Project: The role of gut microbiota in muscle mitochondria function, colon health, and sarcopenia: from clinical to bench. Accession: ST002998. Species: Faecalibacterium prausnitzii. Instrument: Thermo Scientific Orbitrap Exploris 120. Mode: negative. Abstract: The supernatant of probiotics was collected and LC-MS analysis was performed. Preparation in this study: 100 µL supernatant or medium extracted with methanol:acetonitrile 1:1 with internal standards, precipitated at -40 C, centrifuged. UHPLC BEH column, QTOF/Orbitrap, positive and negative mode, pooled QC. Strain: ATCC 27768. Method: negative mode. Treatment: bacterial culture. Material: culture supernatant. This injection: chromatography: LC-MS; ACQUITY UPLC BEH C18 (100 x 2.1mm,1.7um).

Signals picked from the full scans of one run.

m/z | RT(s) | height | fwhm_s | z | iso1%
573.3 | 172 | 3.1e5 | 3 | - | -
415.2 | 172 | 2.8e5 | 4 | - | -
695.3 | 172 | 2.5e5 | 6 | - | -
375.1 | 172 | 2.3e5 | 5 | - | -
91.0 | 172 | 2.2e5 | 6 | - | -
515.2 | 172 | 2.2e5 | 3 | - | -
142.1 | 172 | 1.5e6 | 3 | - | -
128.0 | 172 | 7.3e5 | 6 | - | -
637.3 | 172 | 1.4e5 | 5 | - | -
348.1 | 173 | 1.3e6 | 3 | - | -
566.3 | 173 | 1.3e6 | 3 | - | -
102.0 | 173 | 1.2e6 | 6 | - | -
270.1 | 173 | 1.0e6 | 3 | - | -
602.3 | 173 | 9.0e5 | 3 | - | -
599.3 | 173 | 7.9e5 | 5 | 1 | 44
192.0 | 173 | 4.2e5 | 11 | - | -
230.0 | 173 | 4.2e5 | 3 | - | -
429.2 | 173 | 3.7e5 | 4 | - | -
543.3 | 173 | 3.7e5 | 3 | - | -
290.1 | 173 | 3.0e5 | 8 | - | -
544.3 | 173 | 2.3e5 | 3 | - | -
574.3 | 174 | 2.8e6 | 5 | 1 | 33
440.3 | 174 | 2.8e6 | 5 | - | -
468.3 | 174 | 2.2e6 | 8 | 1 | 28
411.1 | 174 | 1.6e6 | 3 | - | -
556.3 | 174 | 1.0e6 | 6 | - | -
526.3 | 174 | 6.0e5 | 5 | - | -
144.1 | 174 | 5.7e5 | 3 | - | -
313.2 | 174 | 3.7e5 | 6 | - | -
628.3 | 174 | 3.6e5 | 2 | - | -
601.3 | 174 | 3.4e5 | 3 | - | -
432.2 | 174 | 3.1e5 | 2 | - | -
665.4 | 174 | 2.6e5 | 2 | - | -
653.3 | 174 | 2.1e5 | 4 | - | -
504.2 | 174 | 1.8e5 | 4 | - | -
527.2 | 174 | 1.3e6 | 4 | - | -
185.1 | 174 | 2.2e5 | 4 | - | -
220.0 | 174 | 2.0e5 | 3 | - | -
198.2 | 174 | 1.5e5 | 3 | - | -
1098.6 | 175 | 2.7e6 | 4 | 1 | 62
